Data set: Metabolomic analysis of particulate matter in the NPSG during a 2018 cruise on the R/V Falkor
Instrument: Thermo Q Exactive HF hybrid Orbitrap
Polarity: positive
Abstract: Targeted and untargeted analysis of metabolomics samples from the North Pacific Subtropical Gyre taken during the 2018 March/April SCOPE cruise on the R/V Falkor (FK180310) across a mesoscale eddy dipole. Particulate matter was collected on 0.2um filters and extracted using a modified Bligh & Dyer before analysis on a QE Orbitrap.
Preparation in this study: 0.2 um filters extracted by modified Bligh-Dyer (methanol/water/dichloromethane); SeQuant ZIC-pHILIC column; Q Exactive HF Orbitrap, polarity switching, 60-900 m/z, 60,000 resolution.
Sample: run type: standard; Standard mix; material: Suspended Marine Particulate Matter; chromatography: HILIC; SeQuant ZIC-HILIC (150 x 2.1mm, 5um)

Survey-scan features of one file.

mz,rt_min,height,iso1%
243.016,11.85,4.2e4,-
261.133,11.85,3.8e4,-
103.051,11.86,4.5e4,-
346.222,11.86,4.1e4,-
217.006,11.86,3.5e4,-
192.954,11.86,3.4e4,-
218.003,11.86,3.3e4,-
269.062,11.88,1.6e5,-
135.055,11.88,9.4e4,-
201.034,11.88,5.3e4,-
199.133,11.88,4.8e4,-
219.098,11.88,4.6e4,-
136.043,11.88,4.4e4,-
154.123,11.88,4.2e4,-
193.002,11.88,3.9e4,-
122.689,11.88,3.8e4,-
101.985,11.89,7.8e4,-
302.196,11.89,3.7e4,-
178.123,11.89,3.6e4,-
112.051,11.91,7.6e4,-
221.023,11.91,6.1e4,-
138.066,11.91,4.1e4,-
130.098,11.91,3.5e4,-
213.160,11.91,3.4e4,-
232.082,11.92,7.5e4,-
98.069,11.92,3.9e4,-
183.032,11.92,3.7e4,-
297.049,11.92,3.6e4,-
116.118,11.94,4.1e4,-
306.155,11.94,3.5e4,-
454.960,11.98,4.3e4,-
173.992,12.00,1.0e5,-
298.053,12.00,8.7e4,-
144.052,12.00,4.4e4,-
275.135,12.01,1.9e5,-
229.107,12.01,4.5e4,-
151.148,12.01,4.4e4,-
273.119,12.01,3.6e4,-
278.211,12.01,3.5e4,-
163.133,12.01,3.4e4,-
146.129,12.01,3.3e4,-
247.129,12.03,6.1e4,-
329.964,12.03,3.7e4,-
195.088,12.03,3.5e4,-
95.546,12.04,5.7e4,-
179.143,12.04,5.0e4,-
220.118,12.04,4.7e4,-
245.114,12.04,4.7e4,-
147.117,12.04,3.6e4,-
186.055,12.06,4.8e4,-
267.061,12.07,4.0e4,-
160.097,12.07,3.8e4,-
173.021,12.09,4.4e4,-
223.056,12.10,9.7e4,-
227.082,12.10,8.5e4,-
95.050,12.10,8.1e4,-
234.185,12.10,5.2e4,-
302.160,12.10,3.9e4,-
165.064,12.12,6.5e4,-
263.036,12.12,5.0e4,-
96.056,12.12,4.1e4,-
277.199,12.12,4.0e4,-
311.185,12.12,4.0e4,-
225.148,12.12,3.5e4,-
126.103,12.13,4.0e4,-
60.058,12.13,3.3e4,-
173.031,12.16,6.1e4,-
120.033,12.18,4.7e4,-
83.039,12.18,3.8e4,-
103.051,12.18,3.6e4,-
213.160,12.20,3.4e4,-
116.118,12.20,3.4e4,-
233.113,12.20,3.3e4,-
397.972,12.21,5.7e4,-
154.948,12.21,3.6e4,-
60.064,12.23,1.1e5,-
153.074,12.23,4.2e4,-
239.164,12.23,3.4e4,-
132.966,12.24,8.5e4,-
167.093,12.24,5.0e4,-
217.006,12.24,4.0e4,-
123.394,12.24,3.5e4,-
108.081,12.24,3.5e4,-
122.689,12.24,3.5e4,-
241.031,12.26,1.7e5,-
157.979,12.26,1.1e5,-
218.003,12.26,4.2e4,-
192.954,12.26,3.9e4,-
90.055,12.26,3.9e4,-
137.060,12.26,3.8e4,-
151.035,12.26,3.6e4,-
394.244,12.26,3.5e4,-
187.144,12.27,6.7e4,-
398.968,12.27,4.5e4,-
166.098,12.29,4.8e4,-
328.978,12.29,4.2e4,-
413.987,12.29,3.9e4,-
106.038,12.29,3.9e4,-
277.139,12.30,7.4e4,-
251.051,12.30,5.5e4,-
496.917,12.30,4.6e4,-
245.138,12.30,4.3e4,-
160.097,12.30,3.8e4,-
366.212,12.32,3.4e4,-
302.196,12.33,4.7e4,-
119.036,12.33,4.3e4,-
346.222,12.33,3.7e4,-
185.154,12.35,4.0e4,-
367.094,12.37,2.4e5,-
96.081,12.37,6.2e4,-
103.051,12.37,4.0e4,-
302.160,12.37,3.9e4,-
195.088,12.37,3.8e4,-
290.196,12.37,3.7e4,-
142.086,12.37,3.5e4,-
117.102,12.37,3.4e4,-
202.108,12.37,3.4e4,-
309.041,12.38,1.9e5,-
113.108,12.38,1.5e5,-
411.989,12.38,7.9e4,-
127.098,12.38,5.6e4,-
85.077,12.38,4.5e4,-
144.052,12.38,4.5e4,-
352.197,12.38,4.4e4,-
98.069,12.38,4.3e4,-
320.170,12.38,4.1e4,-
112.084,12.38,4.0e4,-
297.049,12.38,3.4e4,-
184.181,12.40,4.6e4,-
229.107,12.40,4.3e4,-
141.139,12.40,3.9e4,-
354.978,12.40,3.7e4,-
149.082,12.40,3.4e4,-
376.233,12.41,5.5e4,-
100.040,12.41,5.3e4,-
248.032,12.41,4.0e4,-
294.191,12.41,3.8e4,-
244.191,12.41,3.8e4,-
352.233,12.41,3.7e4,-
101.108,12.41,3.6e4,-
227.273,12.41,3.5e4,-
382.243,12.41,3.4e4,-
231.983,12.43,2.3e5,-
247.048,12.43,8.3e4,-
122.969,12.43,5.4e4,-
134.999,12.43,5.3e4,-
152.082,12.43,4.6e4,-
177.091,12.43,3.9e4,-
151.123,12.43,3.8e4,-
136.076,12.43,3.8e4,-
83.050,12.43,3.4e4,-
114.956,12.44,1.5e5,-
216.005,12.44,9.9e4,-
95.050,12.44,8.4e4,-
233.980,12.44,7.0e4,-
98.978,12.44,4.6e4,-
228.232,12.44,4.2e4,-
143.154,12.44,4.1e4,-
225.148,12.44,4.0e4,-
127.112,12.44,4.0e4,-
340.348,12.44,3.7e4,-
233.915,12.46,1.2e5,-
130.098,12.46,3.8e4,-
85.065,12.47,4.4e4,-
258.134,12.47,4.1e4,-
160.097,12.50,4.3e4,-
261.133,12.52,3.8e4,-
191.957,12.55,3.5e4,-
502.915,12.56,4.3e4,-
128.082,12.56,3.5e4,-
87.045,12.58,4.3e4,-
95.049,12.59,8.5e4,-
122.968,12.59,5.4e4,-
153.074,12.59,4.0e4,-
173.117,12.59,3.9e4,-
83.050,12.59,3.5e4,-
72.045,12.59,3.5e4,-
364.196,12.61,3.4e4,-
179.997,12.62,5.8e4,-
232.984,12.62,5.7e4,-
290.196,12.62,4.2e4,-
272.970,12.62,4.1e4,-
212.938,12.62,3.9e4,-
153.127,12.62,3.7e4,-
207.102,12.62,3.7e4,-
253.965,12.62,3.7e4,-
114.055,12.62,3.4e4,-
123.394,12.64,3.7e4,-
185.154,12.64,3.5e4,-
165.127,12.64,3.4e4,-
174.112,12.67,1.3e5,-
406.243,12.67,3.6e4,-
445.557,12.67,3.4e4,-
243.016,12.68,4.6e4,-
180.102,12.68,4.3e4,-
85.065,12.68,4.2e4,-
154.948,12.68,3.4e4,-
366.212,12.68,3.3e4,-
83.039,12.70,4.0e4,-
127.098,12.70,4.0e4,-
